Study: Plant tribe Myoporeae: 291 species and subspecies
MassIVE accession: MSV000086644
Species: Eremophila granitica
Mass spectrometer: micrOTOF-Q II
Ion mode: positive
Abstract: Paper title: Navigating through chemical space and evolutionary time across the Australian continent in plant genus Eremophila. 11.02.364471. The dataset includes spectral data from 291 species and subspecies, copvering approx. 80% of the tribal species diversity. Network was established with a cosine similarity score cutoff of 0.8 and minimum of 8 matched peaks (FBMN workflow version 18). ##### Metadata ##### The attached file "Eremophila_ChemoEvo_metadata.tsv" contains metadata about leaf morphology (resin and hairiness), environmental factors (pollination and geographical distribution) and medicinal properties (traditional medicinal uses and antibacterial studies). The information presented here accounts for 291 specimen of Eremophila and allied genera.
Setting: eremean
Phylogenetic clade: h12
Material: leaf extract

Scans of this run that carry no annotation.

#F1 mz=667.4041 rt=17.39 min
{"mz": [315.1928, 333.2039, 317.2109, 297.1837, 405.2307, 287.2039, 299.2074, 271.2032, 289.2194, 316.2026],
 "i": [999, 576, 482, 265, 238, 226, 207, 185, 177, 142]}

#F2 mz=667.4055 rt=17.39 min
{"mz": [315.1961, 333.2061, 317.2155, 316.1997, 271.2017, 299.2000, 297.1829, 289.2199, 335.2191, 281.1878],
 "i": [999, 546, 383, 249, 226, 205, 192, 176, 166, 128]}

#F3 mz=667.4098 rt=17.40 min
{"mz": [315.1939, 333.2030, 317.2119, 299.2040, 271.2114, 297.1843, 287.2045, 289.2117, 298.1872, 405.2255],
 "i": [999, 612, 496, 372, 323, 267, 201, 195, 176, 163]}

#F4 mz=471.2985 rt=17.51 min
{"mz": [147.0444, 165.0546, 95.0861, 148.0529, 109.1033, 187.1487, 201.1587, 97.1058, 189.1655, 190.1418],
 "i": [999, 110, 102, 64, 63, 55, 54, 47, 45, 45]}

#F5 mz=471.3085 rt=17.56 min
{"mz": [147.0466, 107.0831, 148.0490, 121.1000, 95.0835, 165.0571, 307.2604, 133.0956, 153.1407, 109.1013],
 "i": [999, 138, 128, 73, 72, 65, 65, 62, 56, 53]}

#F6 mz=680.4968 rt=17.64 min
{"mz": [339.2510, 307.2249, 340.2571, 325.2493, 287.1718],
 "i": [999, 214, 173, 84, 44]}

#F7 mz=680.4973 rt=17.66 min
{"mz": [339.2531, 340.2586, 307.2268, 325.2355, 321.2354, 315.3779, 139.1120, 353.1736, 295.2574, 647.4415],
 "i": [999, 248, 165, 135, 73, 44, 39, 39, 37, 35]}

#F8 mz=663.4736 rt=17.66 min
{"mz": [339.2537, 307.2304, 340.2552, 303.2264, 359.0721, 321.2406, 169.1195, 301.1608, 646.4667, 96.0915],
 "i": [999, 197, 179, 98, 64, 62, 59, 47, 47, 41]}

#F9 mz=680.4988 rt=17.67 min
{"mz": [339.2533, 340.2574, 307.2279, 325.2355, 321.2404, 169.1166, 341.2516, 326.2469, 340.3699],
 "i": [999, 208, 125, 63, 57, 50, 36, 35, 34]}

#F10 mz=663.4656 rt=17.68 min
{"mz": [339.2571, 340.2585, 307.2303, 325.2285, 325.2739, 339.3433, 321.2600, 322.2484, 353.7924, 308.2217],
 "i": [999, 278, 157, 135, 128, 87, 84, 83, 69, 67]}

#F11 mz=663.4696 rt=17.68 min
{"mz": [339.2550, 340.2517, 307.2328, 321.2521, 325.2293, 308.2323, 123.1174, 303.2324, 165.1740, 291.2368],
 "i": [999, 207, 148, 84, 71, 58, 55, 55, 54, 50]}

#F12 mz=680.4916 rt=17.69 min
{"mz": [339.2540, 340.2545, 307.2225, 325.2332, 139.1110, 308.2358, 321.2483],
 "i": [999, 173, 109, 55, 45, 37, 34]}
